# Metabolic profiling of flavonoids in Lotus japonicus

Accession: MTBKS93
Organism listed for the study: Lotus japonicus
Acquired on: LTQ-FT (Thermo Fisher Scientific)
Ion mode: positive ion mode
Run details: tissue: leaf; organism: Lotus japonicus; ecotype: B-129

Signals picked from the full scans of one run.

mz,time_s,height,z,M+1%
295.2684,2142,5.3e4,-,-
1153.2833,2143,2.9e4,-,-
321.1093,2143,8.4e4,-,-
271.1854,2144,2.7e4,-,-
469.3559,2148,8.9e4,-,-
338.1361,2148,2.6e4,-,-
252.2180,2149,7.3e4,-,-
343.0915,2150,4.1e4,-,-
250.2104,2152,5.2e4,-,-
943.3519,2152,2.0e4,-,-
540.6150,2153,3.0e4,3,75
575.1789,2155,8.5e4,1,26
610.2162,2155,4.8e4,1,22
849.2477,2155,4.8e4,1,40
615.1718,2155,3.8e4,1,30
267.2370,2155,3.2e4,-,-
505.3637,2156,5.4e4,-,-
376.0339,2156,2.6e4,-,-
261.1319,2158,3.3e4,-,-
250.2104,2158,5.8e4,-,-
559.1475,2158,4.4e4,1,29
305.1584,2158,3.0e4,-,-
594.1852,2160,2.7e4,1,31
357.1196,2161,2.3e4,-,-
271.1854,2163,2.6e4,-,-
252.0877,2164,4.9e4,1,15
589.1586,2164,3.4e4,1,30
267.2370,2164,2.9e4,-,-
599.1403,2164,2.5e4,-,-
565.1580,2165,9.5e4,1,28
624.1961,2165,3.0e4,1,28
629.1512,2165,2.4e4,-,-
470.3593,2166,2.6e4,-,-
252.2180,2167,7.6e4,-,-
261.1320,2168,3.2e4,-,-
1127.3441,2168,2.6e4,1,55
319.0797,2168,2.4e4,-,-
314.1247,2169,4.9e4,-,-
328.1116,2169,3.7e4,-,-
297.0981,2169,3.6e4,-,-
